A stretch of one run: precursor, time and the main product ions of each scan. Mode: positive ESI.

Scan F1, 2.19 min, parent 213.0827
                  m/z  relative abundance %
              95.0507                    30
             132.0408                    34
             133.0898                    37
             138.0443                    43
             145.0491                    62
             152.9526                    24
             154.0560                    31
             160.0560                    31
             161.0566                    35
             167.0633                    23
             176.9822                    29
             195.1238                   100
             210.9445                    31
             213.0853                    66

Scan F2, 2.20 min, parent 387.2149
                  m/z  relative abundance %
              95.0844                    69
             101.0573                    79
             133.0885                   100
             188.0776                    89
             190.8952                    67
             238.8596                    57
             241.0269                    60
             266.1510                    81
             285.9406                    84
             340.1548                    61
             345.2078                    56
             368.2716                    55
             372.1755                    62
             385.2379                    65

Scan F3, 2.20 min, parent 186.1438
                  m/z  relative abundance %
              84.9665                    25
              95.0837                    61
             112.1244                    26
             123.0813                    67
             125.9869                     7
             138.9856                    25
             153.0538                    12
             163.9657                    17
             165.9062                     8
             167.1062                    18
             169.1214                    31
             179.0573                    30
             186.1456                   100

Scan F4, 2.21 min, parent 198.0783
                  m/z  relative abundance %
             111.0168                     1
             112.1157                     1
             126.0429                     1
             132.0425                     2
             145.0193                     1
             145.0484                     2
             152.0637                     1
             154.0167                     1
             154.0558                     9
             167.0678                     2
             175.0307                     1
             176.0692                    16
             189.0472                     2
             198.0820                   100

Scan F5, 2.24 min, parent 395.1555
                  m/z  relative abundance %
             162.0846                    56
             215.1443                    91
             227.0558                    62
             247.1466                    64
             251.0473                    55
             253.1586                    62
             257.0380                    44
             261.1572                   100
             263.0836                    61
             333.1237                    55
             337.8955                    45
             351.1310                    74
             364.1295                    60
             393.1262                    46

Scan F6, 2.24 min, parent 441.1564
                  m/z  relative abundance %
             110.0700                     3
             219.0514                     3
             233.0689                     6
             237.0626                     4
             263.0777                     5
             296.1200                     8
             307.1078                    10
             324.1181                     9
             351.1348                    13
             395.1576                   100
             396.1657                    18
             397.1701                     4
             439.1830                    19

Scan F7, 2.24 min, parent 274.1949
                  m/z  relative abundance %
              95.0846                    54
             112.1097                    70
             123.0782                    24
             140.0689                    19
             144.0654                    72
             154.1185                    53
             161.0616                    17
             170.0558                    32
             181.1267                    40
             186.0770                    25
             198.1457                   100
             221.0125                    17
             227.1799                    29
             272.1904                    18

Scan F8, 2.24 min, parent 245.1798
                  m/z  relative abundance %
              86.0957                    48
             132.1023                    12
             184.1162                     4
             197.1320                     4
             199.1724                     4
             202.1426                     8
             203.1437                     4
             208.0669                     5
             210.1112                     5
             214.1220                     3
             221.0320                     4
             227.1357                     4
             228.1214                     3
             245.1837                   100

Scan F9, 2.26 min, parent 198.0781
                  m/z  relative abundance %
             132.0390                     4
             140.0702                     5
             141.0477                     5
             145.0534                    11
             148.0556                     6
             154.0545                     8
             155.0706                     4
             158.1151                     3
             167.0638                     9
             174.9686                     4
             176.0701                    15
             176.9724                     3
             178.9875                     3
             198.0818                   100

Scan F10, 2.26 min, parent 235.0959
                  m/z  relative abundance %
             134.9901                     4
             145.0094                     4
             151.0916                     4
             158.1212                     4
             167.0643                     9
             182.0682                    13
             204.0824                     5
             205.0370                     3
             207.0742                     4
             213.0884                     5
             214.0938                     5
             217.9536                     5
             219.0457                     3
             235.0994                   100

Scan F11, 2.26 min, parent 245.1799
                  m/z  relative abundance %
              86.1000                    21
              94.0595                    14
             129.0621                     7
             132.1006                     8
             156.0966                    11
             161.0651                    14
             184.1322                     6
             185.1301                    10
             193.0681                     9
             193.1573                    10
             202.1434                    13
             210.1144                     5
             228.1234                    12
             245.1833                   100

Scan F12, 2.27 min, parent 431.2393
                  m/z  relative abundance %
             101.0600                    65
             133.0841                    32
             145.0833                    34
             163.0930                    25
             177.1121                    21
             207.1181                    23
             269.1551                    20
             327.2068                    24
             341.1650                    18
             383.1178                    24
             387.2121                    21
             395.1546                   100
             396.1680                    20
             413.0382                    20

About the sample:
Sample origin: Homo sapiens
MS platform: maXis
Preparation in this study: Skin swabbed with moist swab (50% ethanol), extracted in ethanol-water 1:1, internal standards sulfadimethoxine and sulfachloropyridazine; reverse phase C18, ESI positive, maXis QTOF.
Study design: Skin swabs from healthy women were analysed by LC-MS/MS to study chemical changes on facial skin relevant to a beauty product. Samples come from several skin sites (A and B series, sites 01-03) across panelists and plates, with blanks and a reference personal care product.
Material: facial skin swab
Extract: ethanol-water 1:1
Method: C18 reverse phase, ESI positive, maXis
Clinical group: healthy
Study: Shiseido skin samples
Accession: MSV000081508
